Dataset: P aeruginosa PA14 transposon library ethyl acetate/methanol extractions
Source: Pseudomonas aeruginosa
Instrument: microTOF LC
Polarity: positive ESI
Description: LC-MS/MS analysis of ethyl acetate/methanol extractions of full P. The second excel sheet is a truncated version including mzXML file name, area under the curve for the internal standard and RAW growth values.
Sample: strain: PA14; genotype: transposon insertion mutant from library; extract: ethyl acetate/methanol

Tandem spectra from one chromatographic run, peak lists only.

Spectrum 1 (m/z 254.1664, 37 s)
peak_mz = [70.0685,98.0619,122.1002,125.0697,154.0740,166.1345,167.1186,168.1219,194.1262,195.1142,196.1138,197.1221,254.1642]
height = [5,14,7,9,4,2,24,7,6,100,8,4,7]

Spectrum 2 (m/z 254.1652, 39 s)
peak_mz = [98.0616,116.0695,122.1016,125.0757,137.0643,165.0764,167.1180,168.1124,169.1306,190.0607,194.1269,195.1133,196.1107,209.0936,210.0533,220.1123]
height = [4,4,5,13,4,4,20,9,4,4,7,100,7,5,4,4]

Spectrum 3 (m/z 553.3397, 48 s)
peak_mz = [86.0947,110.0711,180.0797,180.9877,183.1438,184.1574,186.0916,211.1478,217.1337,228.1284,229.1545,230.1065,231.0939,237.1217,241.1338,243.0519,244.1325,245.1273,267.1310,306.3135,310.1923,315.1684,326.1995,334.1417,366.1622,428.1762,495.2234,520.4913]
height = [12,20,11,13,14,10,10,37,10,15,43,12,12,13,11,10,100,16,12,12,12,10,20,11,10,11,13,14]

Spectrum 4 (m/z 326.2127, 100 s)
peak_mz = [70.0679,86.0986,95.0836,116.0704,117.0745,128.0529,133.9921,140.0810,148.0220,169.0065,172.0412,183.1469,190.0302,195.1212,211.1359,213.1221,214.1316,215.1378,244.1652,245.1700,315.3386]
height = [14,11,5,12,4,6,4,5,6,5,6,10,5,4,5,100,9,5,3,5,8]

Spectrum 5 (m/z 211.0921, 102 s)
peak_mz = [84.9571,95.0649,138.1263,153.0590,165.1585,166.0691,168.0683,169.0730,171.0764,181.0824,182.0821,183.0926,184.0972,196.0696,197.0766,198.0773]
height = [18,11,16,12,19,10,100,16,10,16,18,60,32,80,19,20]

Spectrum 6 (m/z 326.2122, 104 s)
peak_mz = [70.0658,71.0699,83.0873,86.0970,97.0265,116.0723,126.0554,139.0869,143.9095,146.0235,152.0747,155.1481,171.1097,171.9529,172.0711,183.1470,184.1491,190.0461,190.1401,191.0377,192.1230,197.1343,213.1253,214.1253,221.0593,255.0496,277.1850,285.8808]
height = [22,5,5,11,5,13,4,5,5,3,6,5,7,4,4,13,4,4,3,4,4,5,100,7,5,4,4,5]

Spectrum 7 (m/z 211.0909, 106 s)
peak_mz = [69.0477,104.0497,115.0484,140.0526,142.0564,143.0615,144.0774,155.0763,155.1557,167.0613,168.0681,169.0713,177.0556,179.0631,182.0836,183.0931,184.1017,185.0928,192.0696,193.0692,196.0647,197.0690,200.0581,211.0876]
height = [3,3,3,4,3,3,2,3,3,5,80,18,3,3,4,29,9,3,2,5,56,10,3,100]

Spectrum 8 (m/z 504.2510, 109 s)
peak_mz = [70.0632,129.1081,130.0536,136.0805,147.0745,156.0863,172.1116,181.0821,186.0917,187.1041,199.1068,213.0947,227.0959,230.1486,233.1300,240.1450,244.1309,244.2667,245.1240,246.1289,256.1393,261.1201,321.7552,342.1954,343.1276,363.1555,373.1239,502.3421]
height = [6,6,14,13,15,9,7,6,7,14,9,8,15,6,19,6,100,7,9,6,7,9,11,6,8,6,10,8]

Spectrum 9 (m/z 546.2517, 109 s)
peak_mz = [70.0644,84.0429,119.0832,158.0550,178.0496,185.0876,187.1152,195.0836,196.1038,199.1013,203.1028,213.0922,215.1417,216.1442,227.0597,230.1155,231.1271,235.0922,245.0799,270.1717,280.1570,287.1695,316.1895,332.1463,377.8178,389.7566,399.2273,424.9770]
height = [14,9,17,8,9,14,27,12,9,16,12,15,81,18,13,100,14,24,19,10,10,9,10,62,10,9,9,9]

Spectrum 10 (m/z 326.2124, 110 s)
peak_mz = [70.0682,82.0620,84.0488,86.0948,98.0610,116.0765,120.0522,121.0837,126.0553,129.0648,130.0661,146.0279,158.0598,172.0402,180.0874,183.1501,185.1572,190.0385,193.0253,195.0905,211.1451,213.1256,214.1342,224.1122,235.0943,255.1411,256.1298,279.1945]
height = [7,6,4,8,12,7,5,5,11,6,5,11,5,13,12,20,7,13,5,5,4,100,14,5,5,4,5,5]

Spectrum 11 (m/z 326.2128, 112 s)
peak_mz = [70.0647,86.0938,97.0077,98.0590,109.0038,116.0768,122.0722,129.1082,144.0318,163.0433,165.0846,166.0854,167.0892,169.0727,172.0446,183.1552,184.1548,190.0360,194.1203,195.0855,202.0923,208.0901,211.1451,213.1250,214.1248,271.0633,303.0868,324.2302]
height = [10,13,5,5,5,10,9,7,4,5,5,4,4,5,12,15,8,22,5,4,5,5,7,100,19,4,4,5]

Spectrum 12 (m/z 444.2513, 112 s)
peak_mz = [68.0504,70.0699,72.0783,84.0448,86.0990,116.0713,130.0516,147.0755,169.1339,170.1354,173.1280,174.1296,181.0908,185.0845,185.1648,197.1297,198.1267,201.1203,213.0923,215.1336,227.1021,230.1138,231.1118,244.1284,245.1294,246.1291,279.0986,425.8056]
height = [6,12,6,6,17,12,10,43,34,6,25,7,9,5,16,37,11,8,19,5,24,61,6,100,11,11,5,6]

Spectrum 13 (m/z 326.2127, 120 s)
peak_mz = [70.0650,86.0964,102.9475,103.0575,113.0744,114.0935,116.0683,146.0219,155.0212,169.1310,172.0435,173.0467,183.1504,185.1628,186.0834,190.0309,192.0348,207.1117,208.1088,211.1547,213.1250,214.1290,219.0642,229.1572,237.0437,240.1257,302.9540,322.1728]
height = [15,11,2,2,2,2,18,7,2,3,7,3,8,7,2,6,3,2,4,2,100,11,3,9,3,3,3,4]

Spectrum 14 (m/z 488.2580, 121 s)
peak_mz = [116.0698,120.0819,147.0753,148.0455,168.0632,169.1310,181.0996,182.1012,185.0847,195.1076,197.1613,203.1089,213.1231,217.1375,227.1095,229.1530,230.1071,231.8413,244.1263,245.1292,265.1349,274.1476,280.7415,282.1746,287.1544,305.1661,341.1851,342.1773]
height = [10,39,30,10,9,12,11,8,8,12,15,12,13,42,15,18,10,9,100,62,12,11,9,9,9,9,83,10]

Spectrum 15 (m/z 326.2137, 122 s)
peak_mz = [70.0665,72.0837,86.0973,94.0730,98.0575,116.0711,172.0421,183.1498,185.1659,190.0335,192.0345,213.1243,214.1286,215.1427,229.1565,230.1551]
height = [13,2,10,2,7,21,9,8,11,3,3,100,10,7,7,3]

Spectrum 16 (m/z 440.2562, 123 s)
peak_mz = [70.0632,86.0968,125.0767,139.0857,167.0821,171.0763,183.1491,184.1128,195.0796,196.0615,197.1261,211.1452,212.1036,213.1015,214.0898,227.1118,229.1548,230.1181,244.1688,255.1134,280.1752,286.1733,301.1808,308.1700,310.1416,327.1686,328.1733,343.1986]
height = [12,11,9,8,17,8,12,19,16,27,10,26,100,22,17,10,40,31,7,7,8,7,9,8,14,30,10,10]

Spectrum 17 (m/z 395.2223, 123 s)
peak_mz = [110.0721,112.0867,123.0602,155.0926,160.0858,164.0986,176.0869,181.0908,199.1022,209.0892,211.1460,217.1179,218.1213,221.1037,222.1030,223.1493,235.1230,238.1242,245.1659,249.0978,250.0997,266.1254,272.1453,322.1522,328.1408,363.1800,365.1910,369.1940]
height = [68,9,12,47,10,9,23,8,14,8,9,40,17,19,8,8,11,9,9,32,8,100,12,9,16,12,14,9]

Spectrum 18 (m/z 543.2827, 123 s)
peak_mz = [120.0829,127.0952,129.1058,130.0515,131.0519,163.0840,199.0678,215.1403,216.1358,217.1245,227.1338,237.1164,241.0864,244.1692,245.0938,254.1380,256.1603,271.1786,297.1013,308.1910,328.1667,341.2174,356.1489,373.1711,391.2307,392.1630,457.2251,477.1941]
height = [10,9,10,16,11,11,16,100,21,21,11,16,14,74,15,12,10,10,10,9,13,11,10,33,10,17,11,13]

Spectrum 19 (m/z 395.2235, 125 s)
peak_mz = [70.0624,86.0947,102.0567,110.0723,155.0942,156.0942,169.1041,176.0851,201.0784,204.0816,209.1060,213.1318,217.1190,221.1022,245.1143,246.1188,248.1110,249.1020,266.1256,267.1335,302.1599,314.1732,322.1836,327.1543,328.1437,334.2039,339.2002,363.1791]
height = [15,13,19,67,62,12,10,10,10,9,10,11,47,15,12,10,23,18,100,16,11,15,15,11,14,11,10,10]

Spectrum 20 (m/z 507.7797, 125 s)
peak_mz = [70.0685,110.0721,155.0947,181.1004,182.1001,183.1486,191.0810,208.1125,217.1215,218.1252,235.1199,237.1159,246.1247,249.0958,266.1259,276.1136,296.1650,300.1474,314.1747,328.1860,337.1901,345.1631,346.1573,363.1751,446.2181,473.2229,474.2135,491.2328]
height = [14,17,17,12,11,13,32,9,100,15,11,12,12,12,33,9,9,9,64,26,9,13,11,27,16,23,32,14]

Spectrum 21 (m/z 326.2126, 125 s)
peak_mz = [70.0689,86.0947,105.0470,116.0719,146.0287,165.1418,172.0446,180.1098,181.0995,183.1510,184.1491,185.1723,190.0367,192.1139,199.1110,207.1015,208.1100,209.0898,211.1426,213.1240,214.1281,215.1380,216.1485,226.1247,229.1525,276.1731,321.1964,322.1791]
height = [31,15,13,41,24,12,21,22,81,100,15,10,16,16,28,13,24,21,24,66,26,47,11,10,51,31,30,18]

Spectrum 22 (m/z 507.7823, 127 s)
peak_mz = [70.0661,110.0738,155.0925,181.0966,191.0819,195.1109,208.1100,209.0964,217.1208,235.1214,237.1210,246.1221,249.0994,263.1348,266.1266,300.1506,314.1727,315.1789,328.1822,345.1707,346.1563,363.1773,446.2209,448.2672,473.2250,474.2124,476.2615,491.2395]
height = [15,22,20,13,26,9,19,12,100,19,16,13,13,9,43,10,87,12,25,41,23,53,11,10,26,40,10,19]

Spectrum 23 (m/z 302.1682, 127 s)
peak_mz = [70.0648,72.0835,84.0452,91.0518,95.0648,98.0612,107.0360,115.0895,118.0697,120.0451,130.0553,136.0764,137.0769,148.0762,151.1248,168.1149,169.1357,170.1414,197.1300,199.1126,215.1155,216.0923,227.1062,233.1302,244.1322,245.1373,261.1265,262.1120]
height = [41,28,25,17,10,29,10,15,10,11,40,100,27,12,14,11,76,18,61,22,15,12,53,92,55,13,34,10]

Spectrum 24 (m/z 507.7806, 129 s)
peak_mz = [111.0768,155.0925,181.0981,183.1532,191.0818,197.1299,199.1058,208.1070,209.0967,213.1300,217.1186,235.1187,237.1171,249.1010,266.1218,295.1450,300.1511,302.1661,314.1755,318.1534,328.1835,345.1715,346.1596,363.1765,380.2059,474.2122,475.2177,476.2572]
height = [14,14,28,10,36,13,15,15,16,12,100,19,21,10,50,10,15,10,61,14,10,57,20,44,10,40,13,13]

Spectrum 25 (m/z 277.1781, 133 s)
peak_mz = [68.0505,70.0671,84.0465,86.0970,87.1034,98.0604,130.0517,142.1258,147.0781,151.1208,152.0852,165.1394,166.9413,167.1521,169.1355,170.1324,183.1512,184.1515,194.1414,197.1304,211.1459,212.1458,227.1036,244.1296,245.1339,264.2059,265.2104,273.0300]
height = [5,38,20,29,6,21,39,5,26,9,7,6,6,6,50,6,100,20,15,23,76,16,33,23,7,13,7,5]

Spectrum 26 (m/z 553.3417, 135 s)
peak_mz = [130.0523,147.0774,169.1340,183.1506,211.1445,227.1064,229.1539,244.1309,245.1299,309.1542,310.2127,343.2031,440.2530,553.3339]
height = [5,15,3,11,29,3,8,100,12,2,4,3,2,4]

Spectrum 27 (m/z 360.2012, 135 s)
peak_mz = [70.0665,86.1007,104.0582,105.0602,120.0871,123.1168,124.0735,126.0554,146.1126,153.1216,167.0802,181.1125,183.1556,185.1694,192.1142,195.1400,197.1299,211.1496,217.1330,229.1562,230.1582,246.0991,247.1205,263.1396,264.1347,287.7809,300.0536,314.6598]
height = [4,8,10,3,7,4,3,4,4,4,6,4,7,3,3,3,4,3,6,100,10,5,7,9,5,3,4,5]

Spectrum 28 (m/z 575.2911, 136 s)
peak_mz = [70.0643,104.0629,120.0828,183.1531,195.1144,198.1240,209.0938,213.1148,216.1004,217.1333,218.1403,226.1183,229.1421,230.1165,234.1135,245.1308,313.1576,314.1369,323.1732,331.1658,332.1725,342.1838,360.2099,410.2113,428.2145,429.2296,430.2224,454.2043]
height = [5,5,18,9,5,11,7,5,10,67,10,29,8,5,8,36,12,10,8,28,5,11,5,6,100,5,10,7]

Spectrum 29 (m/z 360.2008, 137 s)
peak_mz = [70.0669,98.0604,104.0536,120.0801,181.0968,183.1488,201.1091,217.1347,229.1560,230.1583,247.1107,263.1410,290.1540,312.1887]
height = [13,3,10,3,12,6,3,8,100,19,3,6,2,3]

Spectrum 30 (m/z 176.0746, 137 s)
peak_mz = [91.0375,92.0499,93.0618,103.0518,105.0501,106.0622,116.0505,120.0451,121.0460,130.0653,131.0713,132.0510,134.0640,144.0473,158.0616,159.0681,160.0719,161.0488,174.0946,176.0721]
height = [2,7,2,4,2,2,6,16,2,50,8,3,4,6,13,100,7,2,3,19]

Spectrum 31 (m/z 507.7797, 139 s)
peak_mz = [98.0591,110.0734,155.0938,181.0978,191.0793,195.1125,208.1147,217.1226,218.1178,235.1237,246.1261,266.1271,267.1337,295.1601,296.1554,302.1588,314.1750,315.1753,327.1644,328.1838,345.1691,363.1806,364.1904,446.2317,448.2671,473.2329,474.2103,491.2390]
height = [9,12,15,17,14,12,20,100,17,12,18,38,10,13,9,20,60,10,20,14,22,27,12,10,13,17,34,10]

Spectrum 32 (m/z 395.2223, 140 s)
peak_mz = [97.0643,110.0723,120.0834,127.0882,155.0955,156.0975,158.0520,167.1142,168.0992,178.1095,183.1487,199.1160,209.1068,211.1466,217.1245,219.1284,221.1043,225.1496,233.1280,244.1644,249.0962,250.0968,266.1263,306.1915,316.1886,328.1522,339.2029,363.1728]
height = [9,63,19,9,26,10,9,10,18,13,22,11,15,10,53,9,13,8,13,8,20,10,100,9,8,15,9,16]

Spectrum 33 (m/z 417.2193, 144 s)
peak_mz = [70.0676,86.0949,102.0891,116.0743,117.0746,120.0802,127.0894,128.0963,130.0633,138.1289,145.0517,147.1120,155.0837,199.0851,202.1076,203.1088,215.1379,216.1239,217.1351,228.1193,229.1518,244.0972,244.1683,274.1547,295.1490,302.1454,350.1545,391.2358]
height = [11,6,4,9,4,10,33,4,4,4,6,4,100,5,13,4,5,7,7,5,5,5,4,5,6,11,4,7]

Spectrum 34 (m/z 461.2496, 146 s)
peak_mz = [70.0686,86.0964,98.0590,134.0363,157.0951,169.1326,170.1377,172.0500,183.0779,197.1266,198.1280,212.1039,216.1019,226.1208,229.1535,230.1572,235.0943,249.1989,263.1410,264.1404,265.1450,348.1054,348.1859,360.1933,361.2014,362.1968,374.1550,438.2207]
height = [21,16,13,9,12,32,17,10,9,30,14,9,9,10,89,17,10,14,99,12,20,10,17,100,11,10,10,9]

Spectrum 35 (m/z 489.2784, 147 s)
peak_mz = [70.0695,86.0953,99.0650,116.0730,126.0564,136.0763,137.0827,183.1501,184.1524,211.1454,212.1461,215.1373,217.1290,233.1293,234.1291,235.1249,245.1297,261.1251,262.1257,263.1358,264.1418,279.1346,280.1428,305.1526,374.2039,375.2092,376.1859,377.1995]
height = [8,11,3,21,5,34,4,76,10,95,13,4,4,100,12,3,4,97,10,20,5,37,8,4,15,5,24,4]

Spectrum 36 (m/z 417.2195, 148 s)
peak_mz = [70.0662,113.0673,116.0706,116.1243,120.0836,127.0874,128.0903,155.0805,156.0816,157.0992,185.0581,185.1708,187.1801,209.0472,217.1330,222.0836,229.1414,235.1134,236.0723,245.1500,263.1421,274.1202,289.0145,291.0229,302.1501,310.7024,320.1559,370.1740]
height = [8,8,20,7,21,79,22,100,12,6,6,6,6,8,21,6,6,8,7,11,25,8,8,9,17,7,6,7]

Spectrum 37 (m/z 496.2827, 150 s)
peak_mz = [70.0656,86.0946,115.0893,131.0053,141.0658,156.0780,183.0844,183.1465,184.1510,186.1609,201.0690,212.1058,217.1146,264.1445,266.1139,270.1188,272.1380,276.1768,277.1417,283.1078,325.1023,327.8090,344.1580,351.2026,352.2008,364.1274,394.1352,451.2189]
height = [12,10,11,13,11,12,10,100,10,13,12,11,21,10,56,11,14,13,10,11,10,14,11,72,26,13,11,10]

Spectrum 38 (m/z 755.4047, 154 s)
peak_mz = [70.0643,86.0971,167.0806,184.1092,195.0805,203.0677,212.1053,213.1075,226.1243,229.1566,230.1576,231.1626,300.1216,309.1508,316.1541,325.1900,326.1762,343.1979,354.1691,397.1404,413.2018,423.2250,440.2529,441.2535,442.2582,510.2289,527.2498,553.3346]
height = [3,6,8,13,4,5,61,10,2,100,15,3,2,8,10,3,5,7,4,3,5,6,84,16,4,2,7,3]

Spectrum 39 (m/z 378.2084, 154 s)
peak_mz = [70.0667,86.0990,98.0211,125.0759,131.0883,139.0825,151.0941,157.0646,166.0986,167.0820,175.0705,183.1542,184.1088,185.0960,195.0752,201.1215,203.0727,212.1048,213.1090,229.1557,230.1559,239.1416,276.2729,288.1466,309.1413,310.1074,325.1878,343.1870]
height = [48,25,24,23,12,11,11,37,12,86,22,13,28,11,28,22,26,74,14,100,16,15,11,10,21,10,11,18]

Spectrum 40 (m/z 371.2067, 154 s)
peak_mz = [86.0948,116.0697,120.0814,125.0696,127.0899,133.0571,152.0747,155.0823,175.1188,182.0787,183.1491,186.0919,188.1441,213.0941,217.1340,218.1354,230.1178,233.0949,234.1375,241.1539,245.1358,256.0992,275.1615,279.1412,302.1535,315.2141,337.2315,366.2116]
height = [9,21,46,9,20,11,13,100,9,10,24,11,15,29,41,18,25,13,9,16,22,16,10,10,35,10,10,10]

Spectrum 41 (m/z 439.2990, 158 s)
peak_mz = [70.0661,86.0976,98.0598,116.0719,183.1507,184.1535,211.1467,212.1478,229.1550,324.2253,326.2083]
height = [8,8,3,16,83,7,100,13,34,6,20]

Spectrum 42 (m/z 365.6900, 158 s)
peak_mz = [70.0665,84.0806,104.0522,110.0669,120.0836,122.0679,124.0805,130.0893,134.0690,139.0868,147.1193,165.1009,167.0823,168.0832,199.1217,213.1320,216.0830,217.1348,218.1352,226.1554,229.0924,243.0751,244.1669,246.1606,249.1059,268.1010,271.1261,321.1381]
height = [16,10,4,4,10,6,4,8,4,4,7,4,100,9,4,4,5,42,4,8,5,4,63,6,4,4,4,5]

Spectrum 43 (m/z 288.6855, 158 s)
peak_mz = [70.0683,83.0582,85.0393,86.1007,93.0466,110.0731,111.0783,116.0708,125.0766,136.1181,144.0470,151.1248,155.0765,156.1420,158.0597,159.0872,167.1303,178.1349,179.1410,193.1315,221.1444,223.1564,224.1558,233.1386,243.0483,251.1496,274.1682,276.1667]
height = [15,5,6,10,5,100,8,31,6,6,6,7,6,6,7,5,6,83,16,9,5,94,12,5,6,22,5,5]

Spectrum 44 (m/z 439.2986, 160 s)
peak_mz = [70.0663,86.0973,116.0732,126.0578,183.1507,184.1548,211.1461,212.1504,229.1550,230.1557,255.1742,324.2301,326.2107,327.2232]
height = [3,5,12,2,85,7,100,8,20,4,2,5,11,2]

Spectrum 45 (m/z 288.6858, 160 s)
peak_mz = [70.0655,86.0943,93.0448,95.0632,96.0788,107.0683,110.0721,111.0773,112.0782,116.0733,136.0842,139.0869,142.0876,160.0940,172.0731,178.1348,179.1387,183.1470,190.1312,192.1053,206.1296,223.1553,224.1581,229.1505,233.1414,234.1272,251.1522,270.1825]
height = [8,6,6,5,4,3,100,9,3,14,3,3,3,3,3,72,10,4,3,4,4,81,6,3,4,3,26,3]

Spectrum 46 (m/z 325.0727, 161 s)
peak_mz = [70.0655,82.0678,97.0140,100.0192,100.0703,101.0257,120.0444,128.0550,134.1028,143.0924,146.0270,147.0774,166.0608,170.1354,172.0417,173.0481,174.0375,178.1264,180.0581,181.0566,182.0919,190.0323,191.0353,193.0873,205.0464,217.0495,244.1280,266.1841]
height = [7,7,6,6,6,6,13,7,7,7,51,16,6,7,49,7,6,7,12,7,7,100,7,6,8,6,6,6]

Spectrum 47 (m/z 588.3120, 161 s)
peak_mz = [70.0673,116.0697,120.0815,159.0954,183.1504,199.1062,211.1457,215.1359,217.1375,218.1334,227.1044,229.1268,244.1330,245.1268,247.1250,263.1545,283.1389,326.1945,327.2286,344.1830,345.1884,360.1933,378.1668,388.6880,392.4297,432.1566,471.2211,491.2514]
height = [16,7,18,13,8,39,8,10,29,7,55,25,11,38,15,9,7,8,8,100,36,9,13,8,8,8,7,11]

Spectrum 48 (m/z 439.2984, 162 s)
peak_mz = [70.0651,86.0983,98.0595,99.0653,116.0745,126.0554,140.1471,167.1525,183.1501,184.1523,185.1539,211.1461,212.1473,229.1560,230.1566,255.1687,324.2314,325.2349,326.2090,389.2161,439.2935]
height = [9,5,5,3,4,2,2,4,59,8,2,100,11,25,5,3,12,2,17,2,3]

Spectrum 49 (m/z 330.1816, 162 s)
peak_mz = [70.0626,72.0823,84.0488,102.0560,120.0832,123.0952,132.0804,133.0787,137.0668,141.1017,151.0845,152.0919,169.0996,172.0449,172.1202,183.1135,199.1099,217.1344,218.1367,227.1012,229.1141,243.1579,245.1318,246.1306,270.1614,298.1569,299.1526,316.1692]
height = [10,13,16,12,25,9,13,8,9,55,18,19,100,12,7,70,27,56,13,20,15,9,40,11,27,46,11,12]

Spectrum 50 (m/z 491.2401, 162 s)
peak_mz = [70.0633,98.0653,104.0547,116.0696,120.0881,185.0932,201.1039,217.1333,229.1471,230.1069,235.1418,244.1629,245.1309,246.1342,263.1398,291.3499,295.1051,305.1325,310.1528,314.1851,328.1627,359.1823,360.2004,361.1926,371.1690,376.1679,377.1711,383.1903]
height = [14,7,33,28,16,7,29,100,23,16,9,7,51,8,12,10,7,7,7,9,15,11,21,15,8,39,15,7]

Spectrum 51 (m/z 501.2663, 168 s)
peak_mz = [70.0644,116.0771,133.0675,136.0768,155.0814,183.1521,204.1376,213.0902,217.1364,229.1033,230.1157,231.1160,233.1292,240.1696,244.1731,245.1385,251.1532,252.1402,261.1252,268.1642,269.1625,301.1938,302.1537,337.2226,338.2395,365.2186,390.1913,399.2038]
height = [8,10,11,20,32,20,11,44,15,16,100,13,27,13,9,11,11,19,28,7,10,17,8,32,9,30,7,11]
